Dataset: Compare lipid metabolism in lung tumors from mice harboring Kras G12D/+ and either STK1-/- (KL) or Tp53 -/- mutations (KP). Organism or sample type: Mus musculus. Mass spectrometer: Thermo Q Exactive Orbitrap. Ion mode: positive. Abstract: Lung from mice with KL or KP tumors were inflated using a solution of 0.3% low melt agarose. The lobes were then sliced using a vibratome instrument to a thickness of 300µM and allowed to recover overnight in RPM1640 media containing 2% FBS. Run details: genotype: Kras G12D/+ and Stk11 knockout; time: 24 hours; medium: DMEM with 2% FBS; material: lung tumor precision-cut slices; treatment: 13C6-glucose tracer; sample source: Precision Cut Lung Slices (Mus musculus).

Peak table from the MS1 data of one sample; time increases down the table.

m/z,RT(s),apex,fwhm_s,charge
760.609,664,3.7e6,6,1
754.589,664,3.7e6,5,1
573.577,664,3.4e6,5,-
558.526,664,3.2e6,5,-
745.498,664,3.0e6,5,1
739.526,664,2.9e6,6,-
738.566,664,2.3e6,5,-
584.613,664,2.0e6,5,-
753.616,664,2.0e6,5,1
751.610,664,1.6e6,5,1
826.558,664,1.6e6,4,-
735.557,664,1.5e6,5,1
696.474,664,1.5e6,5,1
774.657,664,1.1e6,4,-
1460.067,664,1.0e6,7,-
805.536,665,3.6e6,5,1
786.528,665,2.8e6,9,-
840.575,665,2.7e6,9,1
823.547,665,2.4e6,5,1
732.535,665,2.3e6,10,-
772.650,665,1.6e6,6,-
1560.059,665,1.6e6,5,1
635.539,665,1.4e6,6,1
852.574,665,1.4e6,4,-
691.510,665,1.3e6,3,-
862.624,665,1.2e6,8,-
719.531,665,1.1e6,8,-
857.584,665,5.3e6,5,1
1065.704,665,4.4e6,4,1
772.548,665,3.3e6,5,1
787.528,665,3.0e6,5,-
709.609,665,2.2e6,10,-
775.547,665,2.0e6,5,-
512.503,665,1.9e6,5,-
636.459,665,1.6e6,5,-
793.548,665,1.4e6,5,-
776.579,665,1.3e6,6,-
758.541,665,1.3e6,7,-
589.518,666,6.1e6,5,1
802.537,666,5.3e6,5,1
730.526,666,3.5e6,6,-
778.558,666,2.8e6,4,1
709.584,666,2.4e6,4,-
736.511,666,2.3e6,7,1
761.532,666,1.8e6,5,-
895.568,666,1.6e6,5,1
802.558,666,1.5e6,4,-
768.517,666,1.1e6,7,-
781.537,666,4.1e6,5,1
816.575,666,3.6e6,5,-
711.592,666,2.7e6,4,1
715.605,666,2.5e6,4,-
794.533,666,1.4e6,5,1
733.538,666,1.3e6,8,-
792.544,666,1.1e6,3,-
1033.734,667,2.6e6,5,1
740.524,667,1.2e6,3,-
822.526,667,1.1e6,8,-
716.521,667,6.9e6,10,1
1427.032,667,5.0e6,4,1
954.606,667,2.7e6,5,1
1450.083,667,2.6e6,5,1
1472.041,667,2.5e6,4,1
1479.064,667,1.6e6,3,-
769.548,667,1.3e6,4,-
888.595,668,2.6e6,6,-
770.532,668,2.2e6,4,1
1586.073,668,1.7e6,4,1
1620.093,668,1.5e6,4,1
592.569,668,1.1e7,6,1
590.562,668,9.4e6,6,-
773.582,668,8.7e6,7,1
587.552,668,2.8e6,6,-
1229.772,668,2.4e6,5,1
1382.021,668,2.1e6,6,-
788.632,668,1.6e6,6,-
1042.737,668,1.3e6,5,-
585.545,668,1.2e6,7,-
755.553,669,1.2e7,6,1
594.575,669,8.0e6,7,1
588.555,669,5.7e6,7,-
596.582,669,4.2e6,6,1
1024.677,669,3.9e6,6,1
782.611,669,3.5e6,6,1
786.625,669,3.3e6,6,-
586.548,669,2.9e6,7,-
767.592,669,2.4e6,3,1
780.606,669,2.2e6,5,1
659.512,669,2.0e6,5,1
753.545,669,1.5e6,7,-
1513.060,669,1.3e6,5,-
778.597,669,1.3e6,7,1
1521.043,669,1.0e6,4,-
1384.028,669,1.0e6,7,1
1504.076,669,5.4e6,6,1
589.558,669,3.9e6,6,-
771.576,669,2.3e6,5,-
1406.078,669,1.6e6,4,-
1405.075,669,1.0e6,5,-
591.565,670,5.3e6,7,-
1515.082,670,3.5e6,5,1
584.541,670,2.5e6,6,-
765.585,670,1.9e6,7,-
1459.067,670,8.0e6,5,1
771.514,670,5.6e6,7,1
784.618,670,3.9e6,6,1
731.613,670,3.2e6,7,1
726.594,670,2.8e6,5,-
1511.053,670,2.7e6,5,1
1419.073,670,2.5e6,5,-
725.591,670,2.4e6,7,-
724.589,670,2.4e6,6,-
1417.068,670,2.0e6,5,-
679.448,670,1.8e6,6,1
763.580,670,1.4e6,7,-
1520.040,670,1.1e6,8,-
726.503,671,5.8e6,7,1
727.598,671,3.4e6,7,1
1421.080,671,3.1e6,4,1
1383.025,671,2.8e6,6,-
1613.091,671,1.6e6,4,1
787.628,671,1.4e6,6,-
1474.117,671,1.1e6,5,1
897.621,671,1.1e6,4,-
677.559,672,9.3e6,5,1
1418.071,672,2.6e6,5,-
1415.060,672,1.9e6,6,1
587.540,672,1.3e6,5,-
776.592,672,1.1e6,5,-
1660.089,672,2.8e6,4,1
1420.078,672,2.5e6,5,-
565.519,672,2.0e6,6,1
1615.081,672,1.8e6,9,-
665.486,672,1.2e6,8,-
1636.089,673,3.5e6,4,1
774.564,673,2.2e6,7,-
777.574,673,1.8e6,4,-
688.527,673,1.0e6,9,-
933.546,673,1.0e6,6,-
654.544,673,9.3e6,8,1
662.475,673,6.1e6,6,1
806.554,673,2.5e6,9,-
1591.078,673,1.6e6,5,1
864.595,673,1.3e6,5,-
1653.109,673,1.2e6,6,-
538.519,673,1.2e6,12,-
1477.048,674,2.7e6,4,1
642.585,674,2.0e6,9,-
644.591,674,1.9e6,5,-
1616.084,674,1.5e6,8,-
710.511,674,1.2e6,5,-
885.607,674,1.1e6,6,-
885.809,674,1.1e6,6,-
735.572,674,1.0e6,4,-
1432.037,674,5.3e6,6,1
913.619,674,1.8e6,5,1
641.581,674,1.7e6,5,-
736.547,674,1.4e6,5,-
1479.062,675,3.8e6,5,1
852.553,675,3.7e6,4,1
924.801,675,3.6e6,9,-
742.567,675,2.9e6,4,-
739.558,675,2.7e6,4,-
738.554,675,2.3e6,4,-
1503.063,675,2.3e6,5,-
896.595,675,1.5e6,9,1
866.573,676,5.2e6,5,1
883.600,676,4.8e6,6,1
743.571,676,3.8e6,4,1
741.564,676,3.7e6,4,-
1774.121,676,3.2e6,5,1
737.552,676,2.3e6,3,-
640.577,676,2.1e6,4,-
734.569,676,2.1e6,4,-
643.588,676,1.7e6,5,-
921.647,676,1.3e6,5,1
583.323,676,1.3e6,6,-
646.598,676,1.3e6,6,-
916.631,676,1.2e6,5,1
620.565,676,3.9e6,5,1
740.562,676,3.0e6,4,-
909.546,676,3.0e6,6,1
809.605,676,2.2e6,5,1
639.575,676,1.9e6,8,-
1662.100,676,1.9e6,7,1
1750.120,676,1.4e6,5,1
822.563,676,1.3e6,5,-
638.571,676,1.3e6,5,-
902.808,676,1.2e6,7,-
855.562,676,1.1e6,4,1
693.600,677,4.6e6,4,1
675.589,677,2.3e6,5,-
1456.036,677,1.9e6,3,1
750.504,677,1.3e6,5,-
1723.100,677,1.9e6,5,1
831.561,677,1.4e6,7,1
1594.091,677,1.2e6,5,-
1527.063,677,1.1e6,6,1
791.581,678,4.5e6,5,-
766.538,678,2.9e6,6,-
788.569,678,2.8e6,4,-
1699.099,678,1.9e6,5,1
1507.053,678,1.5e6,3,-
827.663,678,1.1e6,5,-
1458.052,678,7.4e6,7,1
789.572,678,4.6e6,5,1
785.559,678,2.9e6,5,1
1396.037,678,1.8e6,3,1
1420.036,678,1.4e6,6,1
1649.084,678,1.3e6,9,1
749.600,678,1.1e6,12,-
1641.100,678,1.0e6,10,-
800.519,678,1.0e6,5,-
705.565,679,6.7e6,4,1
699.546,679,4.4e6,4,-
828.553,679,4.4e6,6,1
846.594,679,4.2e6,6,1
1482.051,679,2.8e6,4,1
775.574,679,1.6e6,5,-
711.587,679,1.5e6,4,-
713.592,679,1.5e6,6,1
1470.053,679,1.2e6,5,1
1434.052,679,9.6e6,7,1
1508.067,679,8.9e6,6,1
823.547,679,7.0e6,5,1
700.549,679,5.2e6,6,-
698.541,679,4.6e6,5,-
727.576,679,4.5e6,5,-
707.572,679,4.3e6,5,1
787.567,679,3.8e6,5,-
1553.078,679,2.4e6,6,-
1618.097,679,1.9e6,7,1
829.568,679,1.3e6,4,1
767.541,679,1.3e6,9,-
686.476,680,1.9e6,5,1
1624.079,680,1.4e6,7,-
712.589,680,1.1e6,5,-
1422.052,680,7.1e6,5,1
845.617,680,1.9e6,4,-
844.613,680,1.9e6,5,-
1532.069,680,1.6e6,3,1
618.584,680,1.5e6,11,-
797.531,680,1.4e6,7,-
622.598,680,1.4e6,4,-
874.664,680,1.3e6,4,-
617.581,680,1.2e6,5,-
767.581,681,7.8e6,5,1
822.594,681,6.5e6,5,1
662.511,681,6.5e6,6,1
607.547,681,5.7e6,12,1
764.571,681,5.6e6,5,-
1505.078,681,5.5e6,9,1
762.563,681,4.8e6,6,-
1554.082,681,2.8e6,5,1
1446.053,681,2.7e6,4,1
802.557,681,2.6e6,6,-
800.602,681,2.1e6,6,1
1617.094,681,2.0e6,9,-
1542.072,681,1.9e6,8,1
620.591,681,1.8e6,7,-
776.521,681,1.7e6,6,1
1587.083,681,1.4e6,7,1
1493.100,681,1.3e6,4,1
619.588,681,1.3e6,4,-
615.574,681,1.1e6,5,-
737.560,681,1.1e7,6,1
799.547,681,1.0e7,6,1
747.594,681,9.0e6,7,1
765.574,681,6.8e6,6,1
763.567,681,6.7e6,5,-
819.583,681,5.7e6,5,1
531.407,681,5.2e6,6,1
761.561,681,3.8e6,6,-
781.568,681,2.8e6,4,-
739.500,681,2.6e6,6,1
1469.098,681,2.1e6,3,1
771.595,681,1.9e6,6,1
1566.074,681,1.4e6,5,1
1611.083,681,1.3e6,7,1
1026.693,681,1.0e6,4,1
1473.113,682,3.6e6,4,1
719.531,682,1.5e6,3,-
798.594,682,6.5e6,7,1
736.490,682,4.8e6,6,1
1529.079,682,3.6e6,5,1
1497.112,682,1.6e6,5,1
616.578,682,1.3e6,5,-
1625.082,682,1.1e6,9,1
653.550,683,9.0e6,9,1
930.606,683,7.5e6,6,1
656.560,683,2.0e6,9,-
782.570,683,1.8e6,6,-
838.595,683,1.4e6,6,1
1648.078,683,1.2e6,7,-
810.634,683,1.0e6,4,-
913.580,683,4.4e6,6,-
742.537,683,4.0e6,13,-
816.556,683,2.6e6,9,1
933.616,683,1.5e6,6,-
916.589,683,1.4e6,6,-
915.585,683,1.1e6,5,-
808.512,683,1.1e6,7,-
1478.129,683,1.1e6,5,-
750.564,684,1.1e7,5,1
752.519,684,7.1e6,9,1
753.574,684,6.0e6,5,-
1394.058,684,4.1e6,5,1
738.542,684,3.3e6,6,1
672.554,684,2.6e6,5,1
676.567,684,2.4e6,5,1
670.548,684,2.1e6,5,1
817.605,684,1.4e6,5,1
776.579,684,1.3e6,17,-
526.292,684,1.2e6,4,-
736.584,684,1.0e6,6,-
691.501,684,6.8e6,5,1
814.594,684,4.7e6,4,1
715.501,684,4.4e6,5,1
694.480,684,2.8e6,5,-
834.525,684,1.6e6,15,-
1558.084,684,1.4e6,4,1
725.535,684,1.2e6,5,-
701.535,684,1.2e6,4,-
620.465,684,1.1e6,3,-
765.615,684,1.1e6,4,-
903.811,685,4.1e6,12,1
796.549,685,1.5e6,7,1
703.541,685,1.1e6,4,-
596.566,685,8.7e6,5,1
873.584,685,3.6e6,5,1
613.555,685,3.0e6,6,1
784.584,685,1.6e6,5,1
914.611,685,1.5e6,6,1
824.580,685,1.5e6,8,1
763.547,685,1.3e6,5,-
591.534,686,4.5e6,5,1
925.804,686,2.9e6,10,1
826.535,686,2.3e6,6,1
502.292,686,1.1e6,4,-
871.757,686,1.1e6,10,-
1522.083,687,3.1e6,5,1
1608.101,687,2.2e6,4,1
727.566,687,2.1e6,7,-
554.513,687,2.0e6,7,1
772.548,687,1.9e6,5,-
892.590,687,1.4e6,6,1
714.542,687,1.3e6,9,-
902.809,687,1.0e6,8,-
1448.068,687,8.8e6,5,1
785.605,687,2.7e6,5,1
729.575,687,2.5e6,5,-
540.534,687,1.7e6,5,-
825.563,687,1.6e6,4,-
1510.084,688,1.0e7,5,1
906.606,688,9.4e6,4,-
889.580,688,5.9e6,4,-
1584.099,688,3.5e6,4,1
842.590,688,3.5e6,5,1
728.571,688,1.7e6,3,-
790.573,688,1.7e6,5,-
1255.788,688,1.6e6,4,1
724.528,688,1.5e6,8,-
810.573,688,1.2e6,5,-
777.563,688,1.2e6,3,-
632.560,688,2.4e6,5,1
646.581,688,2.4e6,4,1
802.535,688,2.2e6,4,1
748.548,688,1.5e6,6,1
850.558,688,1.3e6,9,-
741.542,688,1.1e6,4,-
764.557,688,1.1e6,5,-
1568.088,688,1.1e6,5,-
765.516,689,1.2e7,4,1
1560.099,689,8.3e6,4,1
839.563,689,6.2e6,5,-
1498.083,689,4.9e6,4,1
746.533,689,1.8e6,8,-
1593.092,689,1.2e6,4,-
1474.083,689,9.4e6,4,1
688.527,689,7.0e6,6,1
691.574,689,2.3e6,4,1
897.584,690,3.1e6,4,1
637.555,690,2.3e6,5,1
1635.119,690,2.0e6,4,1
894.600,690,1.4e6,5,1
826.559,690,1.3e6,14,-
1446.090,690,2.2e6,5,1
1427.139,690,1.8e6,2,-
676.491,690,1.2e6,4,-
1468.079,690,1.2e6,3,-
709.594,691,4.1e6,4,1
1507.121,691,4.0e6,3,1
1581.137,691,2.5e6,4,1
708.590,691,1.5e6,3,-
1418.182,691,1.3e6,2,-
723.640,691,1.2e6,3,-
1457.104,691,1.2e6,3,1
725.556,691,1.1e7,4,1
713.607,691,1.1e7,4,1
741.516,691,1.1e7,5,1
